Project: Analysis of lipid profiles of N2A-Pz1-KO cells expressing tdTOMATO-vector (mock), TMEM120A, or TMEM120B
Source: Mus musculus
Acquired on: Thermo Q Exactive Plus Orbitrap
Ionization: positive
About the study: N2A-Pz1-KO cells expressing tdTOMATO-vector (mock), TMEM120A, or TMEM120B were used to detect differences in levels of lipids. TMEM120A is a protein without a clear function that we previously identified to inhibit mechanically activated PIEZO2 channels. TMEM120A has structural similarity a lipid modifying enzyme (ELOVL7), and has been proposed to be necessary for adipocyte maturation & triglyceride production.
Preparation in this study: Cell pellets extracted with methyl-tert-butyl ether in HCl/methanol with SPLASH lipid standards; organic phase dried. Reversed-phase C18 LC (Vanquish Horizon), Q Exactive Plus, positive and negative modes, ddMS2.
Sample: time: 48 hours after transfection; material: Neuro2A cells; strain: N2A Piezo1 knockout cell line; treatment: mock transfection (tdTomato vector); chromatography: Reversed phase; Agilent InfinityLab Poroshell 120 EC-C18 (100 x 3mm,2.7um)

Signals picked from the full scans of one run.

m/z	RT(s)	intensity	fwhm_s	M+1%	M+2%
698.656	802	1.8e5	10	-	-
1109.816	802	1.2e5	4	-	-
409.382	802	1.1e5	10	-	-
549.470	802	8.6e4	4	-	-
745.450	802	8.4e4	6	-	-
852.602	803	2.7e5	8	-	-
591.570	803	1.8e5	13	-	-
712.488	803	1.7e5	15	57	-
724.952	803	1.4e5	3	-	-
781.051	803	1.4e5	6	-	-
630.902	803	1.1e5	3	-	-
650.004	803	9.4e4	140	-	-
1154.758	803	8.7e4	5	-	-
759.234	803	8.4e4	9	-	-
781.612	803	3.0e5	11	-	-
750.564	803	2.9e5	13	51	-
859.688	803	2.4e5	12	65	-
427.392	803	1.5e5	9	-	-
1135.832	803	1.2e5	5	-	-
829.553	803	1.2e5	9	-	-
1134.319	803	8.4e4	4	-	-
757.053	804	6.9e5	8	-	-
722.559	804	5.5e5	13	25	-
704.558	804	5.3e5	14	-	-
769.050	804	1.7e5	6	-	-
829.576	804	1.2e5	16	-	-
848.598	804	9.7e4	7	-	-
819.582	804	7.5e4	5	-	-
536.164	804	5.2e5	9	-	-
762.579	804	4.5e5	12	-	-
632.417	804	4.3e5	5	70	-
851.599	804	4.3e5	11	-	-
657.580	804	2.1e5	12	-	-
752.521	804	1.5e5	14	-	-
796.524	804	1.3e5	9	-	-
972.732	804	1.1e5	11	-	-
625.967	804	1.0e5	31	-	-
840.538	804	9.3e4	6	-	-
326.253	804	8.6e4	8	-	-
482.404	804	7.1e4	4	-	-
934.636	805	4.8e5	9	-	-
425.445	805	2.0e5	12	39	-
782.059	805	1.6e5	5	-	-
477.449	805	1.1e5	8	-	-
369.391	805	8.5e4	8	-	-
619.565	805	8.5e4	11	-	-
756.539	805	2.3e5	5	-	-
738.571	805	1.5e5	9	-	-
840.607	805	1.4e5	15	-	-
460.414	805	1.1e5	10	-	-
639.591	805	7.2e4	12	-	-
804.550	806	7.1e5	10	52	-
769.555	806	4.6e5	10	63	-
694.537	806	2.6e5	11	-	-
705.560	806	2.5e5	11	-	-
727.958	806	2.3e5	9	-	-
804.325	806	1.8e5	6	-	-
917.609	806	1.8e5	8	-	-
444.419	806	1.3e5	9	-	-
558.485	806	9.9e4	12	-	-
776.597	806	5.6e5	11	-	-
766.526	806	4.4e5	6	-	-
518.492	806	2.5e5	11	-	-
828.549	806	2.2e5	13	-	-
537.165	806	1.9e5	6	-	-
922.635	806	1.6e5	4	-	-
854.565	806	1.3e5	6	-	-
458.419	806	1.3e5	11	-	-
338.310	806	1.2e5	7	-	-
592.574	806	1.1e5	9	-	-
794.261	806	1.1e5	13	-	-
860.538	806	8.2e4	4	-	-
788.523	806	7.1e4	3	-	-
695.567	807	5.7e5	10	20	-
845.672	807	2.4e5	12	56	-
528.461	807	2.0e5	11	-	-
752.542	807	1.9e5	7	-	-
861.603	807	1.3e5	5	-	-
538.162	807	1.3e5	7	-	-
890.654	807	1.1e5	7	-	-
580.537	807	7.6e4	4	-	-
842.624	807	4.8e5	10	-	-
786.503	807	2.5e5	10	-	-
476.445	807	2.1e5	12	-	-
754.073	807	1.6e5	5	-	-
816.621	807	1.6e5	12	-	-
381.372	807	1.3e5	5	-	-
770.224	807	1.1e5	13	-	-
398.341	807	9.5e4	7	-	-
399.346	807	9.4e4	6	-	-
763.584	807	9.2e4	5	-	-
788.330	807	9.0e4	8	-	-
848.598	807	8.3e4	3	-	-
715.543	808	3.5e5	11	-	-
368.388	808	2.8e5	11	-	-
616.514	808	2.2e5	8	-	-
824.578	808	2.1e5	11	-	-
854.732	808	1.7e5	4	-	-
866.625	808	1.5e5	8	-	-
418.424	808	9.3e4	12	-	-
757.902	808	7.0e4	5	-	-
749.576	808	4.1e5	9	-	-
820.584	808	1.5e5	14	-	-
383.399	808	1.3e5	5	-	-
695.541	808	1.0e5	10	-	-
789.618	808	8.0e4	4	-	-
605.537	808	7.6e4	4	-	-
460.435	809	5.4e5	9	34	-
743.576	809	4.6e5	10	26	-
758.284	809	4.0e5	10	-	-
586.437	809	3.8e5	9	-	-
703.526	809	3.2e5	11	-	-
816.536	809	2.5e5	12	64	-
486.451	809	1.5e5	11	-	-
795.068	809	1.2e5	6	-	-
376.395	809	1.1e5	8	-	-
653.998	809	1.1e5	4	-	-
1137.732	809	1.0e5	15	-	-
403.232	809	1.0e5	15	-	-
529.465	809	9.4e4	7	-	-
328.320	809	7.6e4	5	-	-
524.503	809	4.8e5	9	43	-
858.581	809	3.0e5	16	-	-
877.614	809	2.0e5	8	64	-
687.558	809	1.8e5	6	-	-
811.288	809	1.7e5	9	-	-
360.323	809	1.4e5	6	-	-
429.372	809	1.2e5	12	-	-
777.582	810	6.7e5	13	-	-
800.578	810	6.2e5	9	45	-
843.592	810	5.2e5	10	-	-
802.347	810	4.7e5	9	38	-
730.574	810	4.7e5	10	-	-
762.502	810	4.6e5	8	56	-
806.625	810	4.4e5	10	63	-
911.640	810	2.9e5	10	-	-
915.590	810	1.8e5	8	-	-
506.492	810	1.6e5	7	-	-
591.946	810	1.6e5	21	-	-
673.542	810	1.5e5	7	-	-
840.716	810	1.4e5	7	-	-
465.391	810	1.3e5	6	-	-
661.310	810	6.0e5	8	15	-
830.565	810	5.7e5	12	56	-
337.307	810	4.0e5	9	-	-
759.287	810	1.8e5	6	-	-
383.330	810	1.7e5	11	-	-
788.614	810	1.7e5	11	-	-
780.589	810	1.5e5	9	-	-
859.652	810	1.2e5	9	-	-
430.887	810	9.8e4	17	-	-
341.304	810	9.5e4	5	-	-
682.289	811	3.3e5	5	-	-
843.627	811	2.6e5	11	-	-
767.080	811	2.0e5	8	-	-
587.441	811	1.9e5	7	-	-
860.599	811	1.8e5	18	-	-
869.644	811	1.7e5	10	-	-
795.555	811	1.7e5	4	-	-
725.508	811	1.6e5	11	-	-
548.503	811	9.3e4	5	-	-
821.588	811	9.2e4	5	-	-
863.618	811	5.0e5	12	28	-
775.310	811	4.9e5	9	33	-
763.602	811	1.6e5	19	-	-
607.565	811	1.3e5	11	-	-
433.332	811	1.2e5	5	-	-
617.517	811	1.1e5	6	-	-
424.450	811	1.0e5	3	-	-
441.393	811	1.0e5	9	-	-
428.409	811	9.5e4	9	-	-
597.935	811	8.3e4	8	-	-
885.624	811	8.2e4	5	-	-
847.687	811	8.1e4	4	-	-
724.526	812	6.7e5	13	56	15
633.581	812	4.1e5	10	-	-
443.408	812	2.6e5	10	-	-
804.609	812	2.6e5	8	78	-
846.619	812	2.1e5	10	-	-
751.600	812	1.3e5	8	-	-
787.507	812	1.1e5	9	-	-
838.650	812	1.0e5	5	-	-
763.311	812	3.9e5	8	-	-
868.641	812	3.8e5	9	-	-
769.555	812	1.8e5	6	-	-
583.475	812	1.7e5	6	-	-
674.510	812	1.6e5	9	-	-
912.642	812	1.3e5	9	-	-
822.560	812	7.9e4	5	-	-
308.279	812	7.9e4	7	-	-
409.236	812	7.4e4	3	-	-
650.511	813	2.4e5	9	60	-
845.644	813	2.2e5	10	-	-
819.693	813	1.8e5	4	-	-
858.599	813	1.8e5	8	-	-
632.509	813	1.6e5	13	-	-
371.357	813	1.5e5	9	-	-
778.584	813	1.4e5	13	-	-
859.585	813	1.4e5	17	-	-
832.641	813	1.2e5	8	-	-
